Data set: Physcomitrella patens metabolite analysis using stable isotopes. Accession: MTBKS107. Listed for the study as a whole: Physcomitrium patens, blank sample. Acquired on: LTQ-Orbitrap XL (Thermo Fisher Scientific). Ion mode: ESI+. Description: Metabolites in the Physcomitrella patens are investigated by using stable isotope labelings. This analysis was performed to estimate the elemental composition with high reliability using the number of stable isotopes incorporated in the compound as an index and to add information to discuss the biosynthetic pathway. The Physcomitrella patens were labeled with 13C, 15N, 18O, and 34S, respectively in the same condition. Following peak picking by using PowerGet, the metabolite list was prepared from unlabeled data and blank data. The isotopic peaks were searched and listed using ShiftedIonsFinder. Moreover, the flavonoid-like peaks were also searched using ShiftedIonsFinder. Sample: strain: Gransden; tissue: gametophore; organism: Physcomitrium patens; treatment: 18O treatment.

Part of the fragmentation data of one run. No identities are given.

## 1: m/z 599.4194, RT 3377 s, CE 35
203.224:5 209.037:4 221.195:18 299.351:4 377.340:6 391.320:5 441.309:7 506.737:8 507.387:100 539.351:7 563.425:9 581.353:44

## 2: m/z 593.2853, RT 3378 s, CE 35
533.274:100 534.345:37 535.330:30

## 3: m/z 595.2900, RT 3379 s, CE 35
533.408:7 534.340:26 535.332:100 536.333:27

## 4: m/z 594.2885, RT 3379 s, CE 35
533.379:66 534.340:95 535.287:100 565.317:5 566.347:5

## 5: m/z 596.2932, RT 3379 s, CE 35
534.585:9 535.325:51 536.310:100 537.322:17

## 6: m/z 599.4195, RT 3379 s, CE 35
221.248:19 364.399:4 391.451:7 441.274:9 507.380:100 537.245:7 539.304:9 563.392:10 580.838:7 581.445:36

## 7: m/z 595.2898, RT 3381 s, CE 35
533.296:5 534.317:20 535.353:100 536.360:27

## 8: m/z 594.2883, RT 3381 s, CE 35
533.292:100 534.360:60 535.325:51 565.349:5

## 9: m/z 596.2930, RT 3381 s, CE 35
534.625:10 535.476:48 536.352:100 537.383:17

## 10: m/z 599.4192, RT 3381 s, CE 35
221.124:20 377.240:8 391.413:6 441.368:6 493.350:4 507.406:100 539.365:9 563.442:9 581.299:39

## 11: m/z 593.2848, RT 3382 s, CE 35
533.295:100 534.332:36 535.320:35

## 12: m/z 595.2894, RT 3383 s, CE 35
533.557:11 534.349:36 535.311:100 536.333:25

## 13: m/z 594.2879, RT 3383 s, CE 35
533.441:60 534.355:83 535.309:100 565.304:5

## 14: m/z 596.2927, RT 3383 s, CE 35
534.582:9 535.386:43 536.350:100 537.319:15

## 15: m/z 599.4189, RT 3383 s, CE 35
221.239:15 391.280:5 441.376:6 507.379:100 539.334:8 563.366:6 581.436:34

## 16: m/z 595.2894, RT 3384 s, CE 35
533.584:9 534.348:29 535.307:100 536.351:28

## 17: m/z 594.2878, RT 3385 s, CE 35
533.470:44 534.375:84 535.300:100 565.274:4 566.338:4

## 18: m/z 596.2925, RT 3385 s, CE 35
534.594:8 535.309:48 536.329:100 537.395:14

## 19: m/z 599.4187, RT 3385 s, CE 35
221.169:17 364.270:5 391.297:7 415.426:5 441.352:7 493.420:5 507.356:100 539.354:11 563.446:8 580.801:5 581.445:35

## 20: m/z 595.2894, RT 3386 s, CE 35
533.341:6 534.565:36 535.342:100 536.340:31

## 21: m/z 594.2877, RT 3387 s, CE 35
533.360:100 534.348:95 535.301:98 565.294:5

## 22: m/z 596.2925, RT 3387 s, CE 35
533.361:4 535.310:100 536.326:79 537.426:9

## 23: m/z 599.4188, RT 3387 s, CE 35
221.160:18 364.255:4 377.303:4 391.277:6 415.287:4 441.293:9 493.440:5 507.341:100 538.410:4 539.443:8 563.396:9 581.348:45

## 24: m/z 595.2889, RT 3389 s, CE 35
533.516:12 534.537:64 535.330:100 536.306:29 566.330:5

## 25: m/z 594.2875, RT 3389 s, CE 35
533.350:53 534.346:94 535.358:100 565.339:5 566.298:4

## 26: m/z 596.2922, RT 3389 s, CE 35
533.364:4 535.297:100 536.332:64 537.369:7

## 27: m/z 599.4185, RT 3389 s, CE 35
221.142:19 287.207:5 391.339:5 441.370:8 493.266:5 507.372:100 539.422:6 563.460:8 581.317:37

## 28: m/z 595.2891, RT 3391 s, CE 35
533.337:6 534.386:38 535.333:100 536.319:24

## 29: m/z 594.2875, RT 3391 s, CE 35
533.483:44 534.398:82 535.275:100 565.303:5

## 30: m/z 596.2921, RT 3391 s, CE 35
534.512:7 535.378:100 536.329:71 537.316:11

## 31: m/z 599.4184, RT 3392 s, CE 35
221.218:17 377.232:5 391.383:6 401.254:5 415.370:5 441.346:8 493.387:8 507.348:100 539.325:5 563.442:12 581.319:41

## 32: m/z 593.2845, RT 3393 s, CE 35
533.358:100 534.369:30 535.292:27

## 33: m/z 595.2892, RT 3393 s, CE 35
533.339:7 534.487:58 535.372:100 536.331:25

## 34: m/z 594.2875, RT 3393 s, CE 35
533.337:63 534.343:95 535.331:100 565.374:5

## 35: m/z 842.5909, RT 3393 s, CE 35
285.246:6 341.375:34 342.382:24 343.376:7 359.201:18 361.400:27 363.243:9 365.363:6 535.496:10 562.550:6 574.495:6 629.505:11 630.533:23 645.630:23 646.588:10 647.485:29 648.472:36 649.326:15 659.566:33 663.439:42 701.717:6 782.165:7 783.493:100 784.903:6 806.481:6 807.242:11 824.047:9 825.007:14

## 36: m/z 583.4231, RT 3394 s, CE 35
197.134:8 221.163:8 235.050:11 249.176:9 261.310:8 273.258:8 311.223:10 319.258:10 343.398:11 359.361:9 361.281:7 365.269:8 375.399:9 377.298:12 385.375:9 391.381:12 397.309:12 415.463:17 419.347:7 443.282:10 445.362:9 465.458:10 483.254:11 491.261:38 507.353:10 525.561:9 541.524:15 565.320:100

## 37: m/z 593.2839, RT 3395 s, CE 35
533.303:100 534.336:36 535.310:33 565.323:5

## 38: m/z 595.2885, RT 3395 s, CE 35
533.292:5 534.507:19 535.350:100 536.348:26

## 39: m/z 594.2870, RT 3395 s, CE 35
533.357:72 534.347:100 535.329:99 565.282:5 566.315:5

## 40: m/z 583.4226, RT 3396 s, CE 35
221.258:10 247.137:7 260.958:12 273.278:9 275.249:11 317.296:8 337.238:8 357.243:8 359.238:10 365.427:13 375.178:13 377.383:18 385.317:14 391.278:15 397.474:9 415.204:26 425.514:12 443.387:9 445.397:8 463.350:7 465.316:9 477.208:8 483.393:16 491.331:45 507.429:11 525.547:17 541.445:16 565.340:100

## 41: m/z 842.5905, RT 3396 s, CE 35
290.339:19 338.125:13 339.261:48 340.325:47 341.263:37 342.310:39 343.202:14 359.260:19 361.236:28 522.237:8 531.920:11 553.616:14 629.375:9 630.654:9 631.497:12 645.641:9 647.032:22 647.732:28 648.534:44 649.578:26 659.646:32 663.350:17 775.265:9 783.412:100 793.227:9 806.712:10 823.414:11 824.989:18

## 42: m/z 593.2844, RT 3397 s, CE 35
533.356:100 534.389:32 535.313:28 565.328:4

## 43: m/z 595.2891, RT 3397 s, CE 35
533.487:11 534.364:59 535.319:100 536.346:23

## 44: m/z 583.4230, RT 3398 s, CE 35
195.092:8 221.184:12 233.226:8 247.287:8 261.175:11 273.162:8 275.227:13 311.278:10 359.271:10 363.352:8 365.384:14 375.246:17 377.281:14 385.381:10 391.372:11 397.421:15 405.392:12 415.417:21 429.271:12 431.412:12 441.293:8 481.438:9 483.468:11 491.225:32 507.481:11 525.407:18 541.452:11 565.355:100

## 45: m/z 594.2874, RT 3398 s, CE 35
533.319:39 534.344:92 535.343:100 565.364:5 566.341:4

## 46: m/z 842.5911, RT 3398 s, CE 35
292.167:13 337.275:23 338.412:27 339.338:50 340.410:52 341.319:66 342.347:55 343.658:14 359.362:15 361.293:48 522.592:13 555.413:16 556.448:25 629.627:23 630.482:24 631.596:15 644.611:15 645.606:17 647.501:60 648.415:100 649.616:89 659.572:49 663.282:43 775.400:15 783.119:73 783.720:84 807.231:12 824.169:27

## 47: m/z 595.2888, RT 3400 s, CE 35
533.303:7 534.397:48 535.351:100 536.368:26

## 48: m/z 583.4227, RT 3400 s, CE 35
209.142:10 219.150:9 221.236:11 261.324:12 275.255:12 285.250:13 287.217:10 299.297:11 311.163:17 323.324:11 365.311:14 377.324:15 385.354:12 391.326:10 397.235:10 415.351:23 429.217:14 430.275:11 443.228:12 477.336:9 483.415:17 491.371:45 507.573:11 523.547:10 525.377:20 541.397:15 564.813:15 565.415:100

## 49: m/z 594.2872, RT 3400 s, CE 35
533.287:50 534.343:100 535.335:95 565.299:5 566.292:5

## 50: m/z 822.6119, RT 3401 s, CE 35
338.294:15 339.403:12 340.273:11 497.401:9 521.264:100 545.267:36 607.858:6 626.588:9 643.506:18 644.500:32 645.453:28 688.503:8 711.295:5 717.498:8 739.818:4 741.484:5 752.618:5 757.670:11 774.578:8 775.317:14 789.495:17 806.592:9 807.220:5

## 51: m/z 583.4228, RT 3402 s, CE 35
209.261:10 219.198:7 221.124:9 223.267:7 247.078:12 259.259:7 261.329:11 287.148:9 311.189:9 343.271:7 359.229:12 365.377:8 375.340:10 377.290:13 385.458:7 391.306:12 397.264:10 405.322:8 415.453:20 429.364:8 430.383:7 443.357:10 491.310:32 507.414:12 525.332:17 541.489:15 547.393:11 565.403:100
